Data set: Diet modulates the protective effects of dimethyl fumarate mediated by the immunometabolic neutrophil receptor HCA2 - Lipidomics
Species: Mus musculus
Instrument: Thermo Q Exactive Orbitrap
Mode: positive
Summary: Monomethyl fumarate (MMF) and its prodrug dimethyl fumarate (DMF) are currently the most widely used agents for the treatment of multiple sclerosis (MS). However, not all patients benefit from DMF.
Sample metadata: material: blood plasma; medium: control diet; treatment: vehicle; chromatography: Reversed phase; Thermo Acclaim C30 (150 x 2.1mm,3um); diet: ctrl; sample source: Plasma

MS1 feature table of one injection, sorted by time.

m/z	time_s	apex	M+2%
874.6323	924	3.6e5	-
807.6164	924	3.1e5	-
1006.5344	924	2.2e5	-
1010.6130	924	2.1e5	-
766.6571	927	7.2e6	14
784.6681	927	6.0e6	15
604.6036	927	3.1e6	11
970.7279	927	1.9e6	23
642.5805	927	6.2e5	-
586.5930	927	5.0e5	-
605.5122	927	4.0e5	-
992.7098	927	2.9e5	-
602.5891	927	2.5e5	-
866.6642	930	4.2e6	-
868.6791	930	3.2e6	15
631.5281	930	1.1e6	10
888.6452	930	6.5e5	-
654.6405	930	6.4e5	-
695.5594	930	5.4e5	-
669.6211	930	3.5e5	-
820.6222	930	2.8e5	-
813.7654	930	2.7e5	-
591.5352	930	2.4e5	-
837.6797	932	2.9e6	22
906.2607	932	2.6e6	78
657.5436	932	6.2e5	13
864.6839	932	5.4e5	-
1108.6231	932	2.2e5	-
562.5203	932	2.1e5	-
905.6666	934	6.4e5	-
973.6565	934	3.0e5	-
826.6691	936	1.9e6	-
900.6854	936	8.7e5	-
750.4088	936	3.3e5	50
935.7325	938	8.7e6	20
930.7776	938	1.5e6	23
861.6577	938	5.9e5	-
685.4369	938	5.0e5	-
951.7061	938	3.9e5	21
1079.9008	938	3.1e5	38
972.8006	938	3.0e5	26
895.7405	938	2.3e5	-
1498.9384	940	8.8e5	37
1520.9198	940	5.9e5	33
1515.9650	940	4.5e5	41
618.5801	940	2.6e5	-
794.6076	940	2.5e5	-
596.5980	940	2.1e5	-
827.7021	944	8.1e6	16
842.6643	944	5.2e6	15
688.6228	944	2.1e6	11
849.6866	944	1.8e6	-
666.6409	944	1.6e6	11
972.7442	944	1.1e6	20
593.5994	944	8.5e5	-
946.7282	944	6.4e5	-
864.6457	944	6.1e5	-
917.6716	944	5.1e5	15
615.5812	944	4.1e5	-
789.6862	946	2.1e6	13
832.6649	946	1.0e6	-
784.6237	946	7.3e5	-
811.6681	946	4.7e5	-
752.6208	946	4.3e5	21
627.5338	946	3.1e5	-
792.6714	946	3.0e5	-
648.6295	946	2.7e5	-
992.7634	946	2.4e5	-
985.6597	946	2.2e5	-
810.6852	946	2.2e5	-
932.6355	946	2.1e5	-
656.5967	948	1.1e6	10
838.6671	948	6.1e5	-
616.6046	948	4.4e5	-
634.6147	948	2.9e5	-
727.4840	948	2.1e5	-
858.6383	950	6.2e5	-
619.6028	952	3.6e5	-
894.6977	952	2.8e5	-
737.5706	952	2.4e5	-
640.6243	955	2.1e6	-
662.6063	955	2.1e6	10
933.7169	955	1.3e6	-
874.6688	955	1.1e6	-
808.6220	955	9.5e5	-
928.7603	955	5.3e5	-
840.6827	955	4.5e5	-
622.6136	955	3.8e5	-
705.5014	955	3.8e5	-
758.6421	955	2.4e5	-
938.7835	955	2.4e5	-
830.6050	955	2.1e5	-
902.7002	956	1.7e6	27
833.7094	956	1.6e6	16
804.6481	956	1.3e6	-
905.6676	956	9.1e5	-
684.6499	956	7.6e5	-
746.6061	956	6.4e5	-
883.6974	956	6.2e5	-
855.6927	956	6.1e5	-
846.7055	956	5.6e5	-
885.7393	956	4.8e5	-
657.5427	956	3.9e5	-
796.6228	956	3.9e5	-
1109.6330	956	3.5e5	-
870.6899	956	2.5e5	-
802.6266	956	2.4e5	-
926.7607	956	2.3e5	-
826.6291	956	2.3e5	-
891.6545	960	6.6e6	15
959.6419	960	2.4e6	14
1027.6295	960	1.6e6	15
1095.6171	960	1.1e6	23
1624.3442	960	8.0e5	63
908.6441	960	7.3e5	14
830.6620	960	6.3e5	-
881.6249	960	6.2e5	39
839.6378	960	6.2e5	19
859.6420	960	6.0e5	-
1163.6049	960	5.4e5	20
1041.6453	960	4.7e5	-
764.5916	960	4.2e5	-
630.5795	960	4.1e5	-
1716.3780	960	4.0e5	108
824.1684	960	3.9e5	-
973.6566	960	3.7e5	-
976.6310	960	3.6e5	-
965.7204	960	3.5e5	-
1602.3591	960	3.5e5	-
1224.5048	960	3.2e5	-
924.6830	960	3.1e5	-
1017.5993	960	2.9e5	43
1085.5858	960	2.5e5	-
1177.6210	960	2.5e5	-
771.6123	960	2.5e5	-
590.5875	960	2.4e5	-
808.6616	960	2.3e5	-
1044.6182	960	2.3e5	-
948.7423	962	7.4e5	-
833.6241	962	5.7e5	-
846.6761	962	4.5e5	-
949.6127	962	3.8e5	44
1231.5920	962	3.2e5	24
517.4614	962	2.7e5	-
846.2932	967	8.9e6	69
829.2671	967	2.9e5	78
832.6205	970	8.7e5	-
854.6018	970	4.7e5	-
915.7055	972	9.3e6	-
780.6721	972	5.2e6	15
889.6901	972	3.7e6	-
875.7130	972	3.3e6	-
810.6378	972	2.8e6	13
618.6188	972	2.3e6	11
910.7516	972	2.1e6	-
876.6838	972	1.7e6	-
849.6973	972	1.2e6	-
884.7359	972	9.1e5	-
931.6773	972	7.9e5	-
952.7738	972	7.0e5	-
887.6746	972	5.7e5	-
669.6187	972	5.6e5	-
772.6200	972	3.1e5	-
951.7766	972	2.9e5	-
600.6083	972	2.7e5	-
926.7530	972	2.6e5	-
898.6665	972	2.5e5	-
671.5591	975	5.1e6	12
798.6832	975	4.4e6	13
619.5277	975	3.6e6	9
935.7317	975	3.5e6	-
909.7156	975	3.1e6	-
599.5021	975	1.8e6	-
631.5664	975	1.5e6	10
834.6376	975	1.3e6	-
850.6684	975	1.1e6	-
625.5171	975	1.1e6	-
656.5963	975	7.5e5	17
830.7083	975	7.1e5	-
579.5355	975	7.0e5	-
668.6556	975	7.0e5	-
904.7614	975	5.2e5	-
594.5461	975	4.8e5	-
620.5613	975	4.5e5	-
931.7786	975	4.5e5	-
938.7819	975	3.3e5	-
856.6189	975	3.2e5	-
616.6037	975	2.8e5	-
888.6495	975	2.2e5	-
605.5511	978	2.1e6	9
666.6039	978	1.2e6	14
880.6785	978	7.4e5	29
758.6068	978	6.2e5	-
1268.0983	978	5.8e5	42
883.6980	978	4.5e5	-
1242.0824	978	4.5e5	29
1294.1134	978	2.9e5	-
614.5725	978	2.8e5	-
687.5364	978	2.4e5	-
645.6171	978	2.2e5	-
645.5437	980	8.0e6	10
640.5885	980	1.3e6	11
661.5171	980	3.3e5	-
878.6992	982	3.2e6	-
776.6537	982	1.3e6	14
863.6734	982	9.8e5	-
837.6545	982	5.5e5	-
786.6380	982	3.0e5	-
577.5174	984	1.6e6	-
603.5330	984	1.4e6	-
941.7213	984	7.1e5	-
900.6829	984	3.9e5	-
998.7587	984	2.1e5	-
913.6908	986	3.3e6	-
908.7359	986	2.2e6	-
808.6220	986	1.3e6	-
576.5355	986	1.1e6	-
980.2795	986	7.5e5	88
581.4910	986	4.3e5	-
830.6038	986	3.7e5	-
950.7579	986	3.3e5	-
929.6618	986	3.2e5	-
580.6031	986	2.9e5	-
852.5879	986	2.3e5	-
597.4647	986	2.1e5	-
802.6673	987	4.5e6	15
734.6064	987	3.3e5	-
936.7678	987	3.0e5	-
632.5961	987	2.3e5	-
836.6513	990	9.0e5	-
824.6500	990	4.8e5	-
1229.1128	990	3.0e5	-
901.7300	990	2.3e5	-
858.6344	990	2.1e5	-
648.6290	992	8.6e6	11
1318.2332	992	3.8e6	43
760.6211	992	3.1e6	11
612.6078	992	2.0e6	12
841.7165	992	1.8e6	14
619.6024	992	1.0e6	-
686.5845	992	8.8e5	13
782.6037	992	8.4e5	-
887.6740	992	7.3e5	-
1022.7581	992	7.1e5	-
804.5861	992	5.6e5	-
707.6784	992	4.4e5	-
706.6816	992	3.4e5	-
600.6072	992	3.0e5	-
963.7068	992	2.5e5	-
657.5811	992	2.4e5	-
872.5724	992	2.3e5	77
738.5991	992	2.2e5	-
264.2680	992	2.1e5	-
882.7211	992	2.1e5	-
958.7500	992	2.0e5	-
749.5477	994	2.1e6	13
856.6748	994	1.5e6	20
803.6999	994	1.2e6	14
744.5921	994	9.9e5	-
727.5661	994	8.9e5	18
697.5737	994	6.1e5	-
810.6816	994	3.3e5	-
692.6195	994	2.3e5	-
951.6789	994	2.2e5	-
676.6206	999	2.4e6	-
937.7446	1000	1.0e7	22
644.5940	1000	9.8e6	11
911.7284	1000	8.3e6	-
852.6827	1000	5.1e6	-
654.6389	1000	2.7e6	-
854.6966	1000	2.6e6	-
932.7896	1000	2.0e6	25
906.7726	1000	1.4e6	22
870.6925	1000	1.3e6	13
671.5572	1000	1.1e6	-
884.7338	1000	9.3e5	-
874.6654	1000	8.1e5	-
832.6179	1000	5.0e5	-
631.5658	1000	4.6e5	-
784.6197	1000	4.3e5	-
615.4976	1000	4.0e5	-
636.6273	1000	3.9e5	-
953.7192	1000	3.7e5	-
927.7032	1000	3.1e5	-
974.8144	1000	3.0e5	-
905.7145	1000	2.8e5	-
871.7373	1000	2.7e5	-
1001.7761	1000	2.7e5	-
948.7971	1000	2.2e5	-
604.6015	1003	5.7e6	11
622.6122	1003	2.7e6	-
810.6371	1003	2.2e6	-
818.6621	1003	1.6e6	16
815.6356	1003	1.3e6	-
1539.3232	1003	1.2e6	47
586.5908	1003	7.8e5	-
1710.4266	1003	6.4e5	-
919.6893	1003	5.7e5	-
815.8021	1003	5.0e5	-
897.7519	1003	4.6e5	-
1752.4360	1003	4.6e5	-
666.6028	1003	4.3e5	-
669.6169	1003	4.3e5	-
797.6917	1003	4.1e5	-
1126.6187	1003	3.6e5	-
772.6586	1003	3.4e5	-
940.6659	1003	2.8e5	-
815.5749	1003	2.5e5	-
840.6426	1003	2.2e5	-
960.8213	1003	2.1e5	-
912.7664	1006	8.8e6	-
905.6683	1006	8.6e6	18
973.6554	1006	3.0e6	16
1732.4087	1006	2.9e6	67
933.6921	1006	2.9e6	22
954.7862	1006	2.3e6	-
1041.6430	1006	2.0e6	19
844.6773	1006	1.8e6	16
597.4866	1006	1.4e6	-
1109.6307	1006	1.3e6	17
1024.7707	1006	1.3e6	-
1652.3704	1006	1.2e6	-
922.6573	1006	9.9e5	17
895.6386	1006	8.0e5	50
1630.3893	1006	7.6e5	53
624.5913	1006	7.3e5	-
838.1831	1006	5.7e5	-
987.6723	1006	5.7e5	-
1055.6588	1006	5.3e5	-
778.6062	1006	5.1e5	-
963.6260	1006	5.1e5	36
853.6526	1006	4.9e5	-
1245.0243	1006	4.7e5	-
1123.6471	1006	4.1e5	-
990.6470	1006	3.7e5	-
1280.0238	1006	3.7e5	-
1031.6116	1006	3.5e5	-
1058.6289	1006	3.4e5	-
1191.6323	1006	3.2e5	-
872.1758	1006	2.7e5	-
866.6570	1006	2.5e5	-
1707.3964	1006	2.3e5	-
906.1709	1006	2.2e5	-
894.7584	1006	2.1e5	-
828.6820	1009	4.2e6	16
629.5467	1009	2.9e6	-
1177.6179	1009	7.1e5	32
589.5538	1009	5.6e5	-
1245.6032	1009	3.5e5	-
894.7189	1009	3.3e5	-
1099.6018	1009	2.9e5	-
885.7147	1009	2.9e5	-
607.5645	1009	2.3e5	-
940.7953	1012	1.6e6	-
953.7909	1012	1.2e6	-
998.7553	1012	9.8e5	-
1812.4482	1012	5.4e5	98
794.6865	1014	8.6e6	14
812.6978	1014	6.9e6	14
632.6334	1014	3.7e6	12
935.7317	1014	1.1e6	-
909.7159	1014	9.1e5	-
939.7042	1014	6.1e5	-
614.6230	1014	5.6e5	-
1729.4105	1014	5.4e5	-
902.6641	1014	5.1e5	-
934.7480	1014	4.2e5	-
904.7583	1014	3.6e5	-
931.7773	1014	3.5e5	-
1647.3690	1014	3.0e5	-
645.6188	1014	2.9e5	-
1038.6412	1014	2.9e5	-
865.6884	1016	3.7e6	-
786.6370	1016	1.3e6	-
825.6958	1016	1.2e6	-
860.7338	1016	8.9e5	-
928.7697	1016	4.2e5	-
881.6625	1016	3.0e5	-
808.6195	1016	2.9e5	-
832.6999	1016	2.8e5	-
753.5786	1016	2.6e5	-
927.7778	1016	2.5e5	-
920.3110	1019	3.9e6	75
650.6447	1019	2.0e6	11
670.6111	1019	1.4e6	-
630.6186	1019	7.5e5	-
835.6432	1019	5.1e5	-
858.7200	1019	4.5e5	-
950.7567	1019	2.4e5	-
894.6937	1021	2.7e6	27
672.6265	1021	2.5e6	10
861.6586	1021	5.4e5	-
739.5848	1021	2.6e5	-
897.7553	1023	4.9e5	-
765.6018	1023	3.1e5	-
760.6460	1023	2.5e5	-
1000.7741	1025	1.2e6	24
617.5145	1025	5.5e5	-
880.7091	1025	4.2e5	-
599.5378	1025	3.1e5	-
